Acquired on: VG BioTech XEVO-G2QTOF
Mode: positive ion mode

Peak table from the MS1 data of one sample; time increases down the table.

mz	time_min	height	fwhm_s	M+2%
182.963	4.86	1.8e2	3	-
90.503	4.86	1.3e2	4	-
89.506	4.89	1.3e2	6	-
457.213	4.90	2.3e2	2	-
309.210	4.90	1.3e2	5	-
139.112	4.90	1.2e2	5	-
689.240	4.90	2.0e2	1	-
509.171	4.90	1.6e2	2	-
133.096	4.90	1.8e2	1	-
202.953	4.90	1.2e2	2	-
163.036	4.91	2.7e2	2	-
501.215	4.91	2.4e2	2	-
629.198	4.91	1.4e2	4	-
89.508	4.91	1.2e2	2	-
502.268	4.91	1.2e2	2	-
122.027	4.91	1.1e2	2	-
483.204	4.91	3.3e2	2	-
457.204	4.91	3.0e2	1	-
153.123	4.91	1.3e2	1	-
581.207	4.92	2.7e2	3	-
779.252	4.92	2.6e2	1	-
163.042	4.92	2.2e2	1	-
655.170	4.92	1.5e2	2	-
155.103	4.92	1.3e2	1	-
154.988	4.92	1.8e2	1	-
545.200	4.92	1.7e2	1	-
549.128	4.92	1.3e2	2	-
609.172	4.92	3.3e2	5	-
209.155	4.92	3.1e2	3	-
184.986	4.92	2.6e2	1	-
457.196	4.92	1.6e2	1	-
610.162	4.92	1.6e2	1	-
130.048	4.92	1.5e2	3	-
405.285	4.92	1.5e2	1	-
607.146	4.92	1.4e2	2	-
171.145	4.92	1.3e2	2	-
593.169	4.92	1.3e2	2	-
156.989	4.92	1.2e2	5	-
350.150	4.93	2.6e2	1	-
154.992	4.93	2.2e2	2	-
130.008	4.93	1.6e2	0	-
527.194	4.93	1.5e2	2	-
288.129	4.93	1.2e2	1	-
139.987	4.93	1.2e2	6	-
113.016	4.93	1.1e2	2	-
163.038	4.93	3.6e2	2	-
509.179	4.93	2.8e2	5	-
495.157	4.93	1.7e2	2	-
421.191	4.93	1.5e2	4	-
143.106	4.93	1.2e2	2	-
213.149	4.93	1.2e2	2	-
182.984	4.93	1.9e2	3	-
611.176	4.93	1.8e2	2	-
582.216	4.93	1.1e2	2	-
511.191	4.94	1.9e2	2	-
128.954	4.94	1.3e2	2	-
836.277	4.94	1.1e2	2	-
630.192	4.94	1.1e2	2	-
133.101	4.94	2.1e2	2	-
314.135	4.94	1.8e2	1	-
137.095	4.94	1.8e2	1	-
717.298	4.94	1.4e2	2	-
159.964	4.94	1.2e2	1	-
777.259	4.94	3.2e2	3	-
621.255	4.94	1.9e2	2	-
531.217	4.94	1.7e2	2	-
835.279	4.95	3.5e2	3	-
171.991	4.95	2.0e2	3	-
147.928	4.95	1.2e2	1	-
190.958	4.95	1.2e2	2	-
165.127	4.95	1.2e2	1	-
111.521	4.95	1.1e2	5	-
631.287	4.95	1.1e2	1	-
834.296	4.95	3.0e2	1	-
199.987	4.95	1.9e2	2	-
139.111	4.95	1.8e2	1	-
835.254	4.95	1.6e2	1	-
778.259	4.96	1.1e2	2	-
630.276	4.96	3.6e2	2	-
102.033	4.96	2.4e2	2	-
350.156	4.96	2.1e2	1	-
89.505	4.96	1.9e2	1	-
835.306	4.96	1.4e2	1	-
621.272	4.96	2.3e2	1	-
209.153	4.96	1.7e2	2	-
629.188	4.96	1.4e2	1	-
155.106	4.97	1.7e2	1	-
237.147	4.97	1.7e2	2	-
836.266	4.97	1.4e2	1	-
211.130	4.97	1.3e2	2	-
202.951	4.97	1.1e2	2	-
156.989	4.97	1.1e2	3	-
630.267	4.97	2.9e2	2	-
130.051	4.97	1.4e2	1	-
186.956	4.98	3.1e2	4	-
182.980	4.98	1.2e2	1	-
190.954	4.98	1.1e2	2	-
112.020	4.98	2.0e2	1	-
199.991	4.98	1.6e2	2	-
197.116	4.98	1.2e2	2	-
834.284	4.98	3.4e2	2	-
154.989	4.98	2.1e2	3	-
171.995	4.98	1.8e2	2	-
181.124	4.98	1.2e2	1	-
139.110	4.98	1.2e2	1	-
193.120	4.98	1.2e2	3	-
621.250	4.98	2.3e2	1	-
186.950	4.98	1.9e2	1	-
225.150	4.98	1.1e2	2	-
308.096	4.99	1.2e2	2	-
563.183	4.99	1.2e2	3	-
717.298	4.99	1.1e2	1	-
493.189	4.99	1.1e2	3	-
163.043	4.99	1.7e2	2	-
648.206	4.99	1.7e2	3	-
806.316	4.99	1.5e2	1	-
449.111	4.99	3.0e2	1	-
630.283	4.99	1.1e2	2	-
169.977	4.99	3.5e2	7	-
182.985	4.99	2.0e2	3	-
609.166	5.00	2.6e2	2	-
90.505	5.00	2.2e2	1	-
158.000	5.00	2.1e2	1	-
806.295	5.00	1.9e2	1	-
181.119	5.00	1.2e2	2	-
416.358	5.00	3.0e2	1	-
509.162	5.00	1.4e2	1	-
449.121	5.00	1.3e2	2	-
416.351	5.01	2.8e2	1	-
565.170	5.01	1.5e2	2	-
188.958	5.01	1.3e2	3	-
158.004	5.01	1.7e2	1	-
155.104	5.01	1.4e2	1	-
199.986	5.01	1.7e2	2	-
198.149	5.01	1.5e2	1	-
184.982	5.02	1.2e2	1	-
778.262	5.02	1.2e2	2	-
284.621	5.02	1.0e2	1	-
169.973	5.02	1.7e2	1	-
171.147	5.02	2.0e2	3	-
191.142	5.02	1.7e2	1	-
171.995	5.02	1.5e2	1	-
171.992	5.03	1.9e2	1	-
646.267	5.03	1.8e2	3	-
128.950	5.03	2.9e2	3	-
416.344	5.03	1.9e2	2	-
251.164	5.03	1.7e2	1	-
225.147	5.03	1.7e2	7	-
195.140	5.03	1.4e2	1	-
186.958	5.03	2.2e2	1	-
169.123	5.03	1.5e2	2	-
586.255	5.03	1.4e2	2	-
90.507	5.03	1.3e2	3	-
111.521	5.03	1.1e2	1	-
190.958	5.04	1.5e2	1	-
604.258	5.04	1.2e2	2	-
586.237	5.04	1.2e2	1	-
449.109	5.05	1.7e2	7	-
235.170	5.06	1.4e2	8	-
510.169	5.09	2.7e2	5	-
763.129	5.09	1.9e2	6	-
761.142	5.09	1.8e2	4	-
497.210	5.09	1.6e2	8	-
153.131	5.09	1.5e2	7	-
1249.298	5.09	1.3e2	5	-
190.953	5.09	1.1e2	8	-
191.142	5.10	3.3e2	6	-
630.275	5.10	3.0e2	4	-
511.184	5.10	1.4e2	4	-
627.144	5.10	1.4e2	5	-
308.093	5.10	1.3e2	11	-
595.183	5.11	1.6e2	7	-
169.977	5.12	3.1e2	3	-
186.955	5.12	2.0e2	12	-
209.150	5.12	1.4e2	8	-
211.134	5.12	1.0e2	9	-
171.995	5.13	2.0e2	2	-
182.981	5.14	1.6e2	8	-
237.123	5.15	1.2e2	3	-
512.207	5.16	1.4e2	5	-
149.928	5.16	1.1e2	8	-
527.205	5.17	1.6e2	5	-
463.172	5.17	1.4e2	3	-
139.109	5.17	1.4e2	9	-
153.128	5.17	1.1e2	14	-
537.213	5.18	2.1e2	4	-
663.108	5.18	2.0e2	3	-
163.039	5.18	1.7e2	9	-
642.168	5.19	2.1e2	7	-
763.131	5.19	1.8e2	4	-
642.188	5.20	2.9e2	6	-
169.975	5.20	2.2e2	9	-
182.987	5.20	1.3e2	5	-
761.131	5.20	1.2e2	10	-
158.002	5.22	1.1e2	9	-
439.289	5.23	1.6e2	4	-
186.952	5.23	1.3e2	5	-
690.217	5.23	1.5e2	2	-
112.017	5.24	2.4e2	8	-
763.281	5.24	2.1e2	2	-
